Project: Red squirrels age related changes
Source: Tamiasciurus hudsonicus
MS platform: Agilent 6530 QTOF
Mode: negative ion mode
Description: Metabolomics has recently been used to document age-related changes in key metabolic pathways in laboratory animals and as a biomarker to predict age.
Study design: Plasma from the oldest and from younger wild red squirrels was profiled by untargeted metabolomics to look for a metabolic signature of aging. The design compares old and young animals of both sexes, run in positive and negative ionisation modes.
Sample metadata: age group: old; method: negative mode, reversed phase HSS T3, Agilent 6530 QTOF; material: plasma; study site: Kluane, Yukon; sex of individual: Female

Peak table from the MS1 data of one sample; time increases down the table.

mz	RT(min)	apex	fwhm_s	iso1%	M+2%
956.545	22.83	1.5e3	3	-	-
974.560	22.83	1.5e3	6	54	-
950.562	22.84	7.6e3	6	54	-
932.554	22.84	4.8e3	10	54	-
922.555	22.84	3.3e3	3	-	-
882.554	22.84	3.2e3	4	-	-
910.560	22.84	2.9e3	12	54	-
408.163	22.84	2.6e3	7	-	-
942.554	22.84	2.4e3	4	-	-
948.553	22.84	2.2e3	6	50	-
958.547	22.84	2.0e3	4	-	-
966.554	22.84	1.7e3	2	-	-
822.502	22.84	1.5e3	3	58	-
599.506	22.84	1.5e3	4	-	-
707.462	22.84	1.5e3	4	-	-
846.516	22.85	9.8e3	14	43	-
572.350	22.85	7.9e3	3	33	35
494.327	22.85	7.0e3	4	-	-
299.259	22.85	6.6e3	4	-	-
934.568	22.85	5.0e3	18	47	-
904.556	22.85	3.1e3	7	56	106
940.543	22.85	3.1e3	12	-	-
508.274	22.85	2.7e3	3	-	-
335.222	22.85	2.6e3	4	-	-
440.188	22.85	2.1e3	3	-	-
733.447	22.85	2.0e3	8	-	-
786.476	22.85	2.0e3	4	-	-
865.531	22.85	2.0e3	8	-	-
620.394	22.85	1.8e3	2	-	-
748.463	22.85	1.6e3	3	-	-
890.543	22.85	8.6e3	9	54	-
718.432	22.85	8.0e3	6	38	-
866.565	22.85	5.9e3	6	53	-
662.419	22.85	4.3e3	3	-	-
898.544	22.85	3.6e3	3	52	-
880.534	22.85	2.9e3	8	55	-
768.473	22.85	1.6e3	8	-	-
511.365	22.86	5.9e3	5	32	-
557.453	22.86	2.7e3	2	-	-
836.507	22.86	2.6e3	4	43	-
283.265	22.86	1.6e3	4	-	-
798.490	22.86	1.5e3	5	-	-
800.484	22.86	1.4e3	15	-	-
844.503	22.87	6.3e3	12	46	-
663.419	22.87	4.8e3	5	60	43
613.405	22.87	4.0e3	5	44	51
754.485	22.87	3.8e3	5	53	-
870.524	22.87	3.8e3	5	-	-
385.196	22.87	2.3e3	4	-	-
423.345	22.87	1.9e3	4	-	-
684.439	22.87	1.8e3	4	-	-
706.433	22.87	1.6e3	10	-	-
624.433	22.87	1.5e3	5	-	-
313.194	22.88	1.0e4	3	22	33
531.347	22.88	9.7e3	3	39	-
363.208	22.88	8.9e3	3	24	-
694.429	22.88	7.1e3	3	-	-
645.422	22.88	6.7e3	4	47	-
478.204	22.88	6.2e3	4	46	-
801.626	22.88	5.3e3	2	64	-
554.384	22.88	5.1e3	3	36	-
442.170	22.88	4.7e3	4	44	-
541.373	22.88	3.9e3	3	-	-
441.228	22.88	3.8e3	3	-	-
823.629	22.88	3.7e3	4	59	100
653.411	22.88	3.4e3	4	45	-
722.447	22.88	3.2e3	5	61	-
786.491	22.88	2.9e3	8	58	-
751.607	22.88	2.8e3	2	-	-
860.533	22.88	2.6e3	4	-	-
720.442	22.88	2.6e3	8	64	-
703.436	22.88	2.6e3	4	67	-
492.185	22.88	2.2e3	4	-	-
415.321	22.88	1.9e3	6	-	-
903.551	22.88	1.9e3	7	-	-
827.499	22.88	1.8e3	15	-	-
431.195	22.88	1.7e3	4	-	-
686.437	22.88	1.7e3	7	-	-
742.450	22.88	1.7e3	4	-	-
469.338	22.88	1.5e3	3	-	-
607.461	22.89	1.0e4	4	-	-
405.173	22.89	7.8e3	5	40	-
873.643	22.89	7.7e3	4	63	-
809.623	22.89	7.4e3	4	57	-
923.661	22.89	6.5e3	4	-	-
419.351	22.89	6.1e3	3	26	-
738.455	22.89	5.4e3	3	67	-
695.437	22.89	5.3e3	4	49	-
713.438	22.89	5.1e3	5	-	-
424.148	22.89	4.6e3	4	38	-
973.684	22.89	4.2e3	3	60	54
735.612	22.89	3.8e3	4	51	-
525.379	22.89	3.8e3	7	-	-
925.656	22.89	3.6e3	3	-	-
387.206	22.89	3.6e3	3	-	-
948.669	22.89	3.5e3	3	84	-
784.480	22.89	3.4e3	8	44	-
353.182	22.89	3.2e3	3	-	-
418.159	22.89	3.1e3	3	-	-
852.513	22.89	3.1e3	10	59	-
719.443	22.89	3.1e3	3	-	-
485.313	22.89	3.0e3	3	-	-
811.663	22.89	2.7e3	3	53	-
865.548	22.89	2.6e3	6	-	-
725.471	22.89	2.5e3	8	-	-
997.683	22.89	2.5e3	3	78	-
666.429	22.89	2.5e3	4	-	-
669.423	22.89	2.4e3	5	-	-
342.304	22.89	2.4e3	2	-	-
992.697	22.89	2.4e3	4	-	-
849.652	22.89	2.3e3	4	63	-
762.460	22.89	2.3e3	5	-	-
499.361	22.89	2.2e3	2	-	-
737.447	22.89	2.1e3	3	-	-
802.497	22.89	2.1e3	5	-	-
490.333	22.89	2.1e3	2	-	-
770.485	22.89	2.0e3	7	61	-
752.458	22.89	2.0e3	5	-	-
772.466	22.89	1.8e3	3	-	-
674.441	22.89	1.8e3	4	-	-
605.423	22.89	1.7e3	4	-	-
593.453	22.89	1.7e3	6	-	-
705.451	22.89	1.6e3	10	-	-
717.460	22.89	1.6e3	9	-	-
502.200	22.89	1.6e3	3	-	-
726.439	22.89	1.6e3	3	-	-
841.539	22.89	1.5e3	3	-	-
459.198	22.89	1.5e3	4	-	-
487.312	22.89	1.5e3	16	-	-
828.507	22.90	5.8e3	13	53	-
712.444	22.90	5.2e3	3	-	-
701.472	22.90	4.6e3	6	-	-
898.650	22.90	4.5e3	4	69	-
675.528	22.90	4.2e3	5	-	-
947.664	22.90	2.9e3	3	-	-
668.413	22.90	2.8e3	3	-	-
971.742	22.90	2.4e3	3	-	-
833.533	22.90	2.2e3	7	-	-
661.517	22.90	2.0e3	5	-	-
477.348	22.90	1.7e3	4	-	-
935.700	22.90	1.5e3	3	-	-
732.447	22.90	5.6e3	4	52	-
437.329	22.90	4.3e3	4	-	-
736.449	22.90	2.6e3	6	-	-
715.465	22.90	2.0e3	9	-	-
817.610	22.90	1.9e3	2	-	-
874.544	22.91	7.6e3	10	-	-
834.536	22.91	4.0e3	4	-	-
808.521	22.91	3.3e3	2	-	-
711.501	22.91	3.3e3	3	-	-
361.238	22.91	2.0e3	3	-	-
921.735	22.91	2.0e3	4	-	-
676.437	22.91	1.9e3	4	-	-
818.508	22.91	1.6e3	8	-	-
727.471	22.91	1.6e3	6	-	-
896.583	22.92	8.9e3	4	-	-
870.547	22.92	6.6e3	4	52	-
916.557	22.92	5.8e3	11	-	-
950.568	22.92	4.8e3	14	-	-
407.316	22.92	4.4e3	6	-	-
403.166	22.92	3.5e3	5	-	-
744.451	22.92	3.5e3	6	52	-
948.572	22.92	3.4e3	2	-	-
914.552	22.92	2.6e3	11	62	-
883.567	22.92	2.3e3	6	-	-
966.551	22.92	2.0e3	4	-	-
893.580	22.92	1.9e3	4	-	-
903.568	22.92	1.8e3	4	-	-
938.558	22.92	1.7e3	7	-	-
792.537	22.93	8.3e3	5	52	-
898.550	22.93	4.8e3	7	54	-
734.456	22.93	3.7e3	6	54	-
888.544	22.93	3.7e3	24	50	-
894.567	22.93	3.6e3	19	-	-
908.555	22.93	3.4e3	27	-	-
936.580	22.93	3.2e3	12	50	-
921.589	22.93	2.3e3	22	-	-
933.559	22.93	1.6e3	3	-	-
943.558	22.93	1.5e3	2	-	-
664.435	22.94	5.3e3	2	-	-
714.468	22.94	3.3e3	5	-	-
868.534	22.94	2.7e3	15	-	-
670.424	22.94	2.6e3	5	55	-
709.487	22.94	2.6e3	6	-	-
702.456	22.94	2.2e3	4	-	-
610.484	22.94	2.1e3	3	-	-
844.517	22.95	3.9e3	9	-	-
715.456	22.95	3.5e3	5	51	-
945.733	22.95	2.8e3	4	-	-
947.745	22.95	2.5e3	2	62	-
808.506	22.95	2.4e3	5	61	-
713.460	22.95	2.1e3	3	-	-
493.352	22.95	1.9e3	3	-	-
703.463	22.95	1.7e3	3	-	-
802.507	22.95	1.6e3	11	-	-
700.455	22.95	1.5e3	7	-	-
926.704	22.95	9.7e3	4	70	37
810.491	22.95	7.0e3	9	51	-
843.636	22.95	6.0e3	3	59	26
613.521	22.95	5.0e3	3	45	57
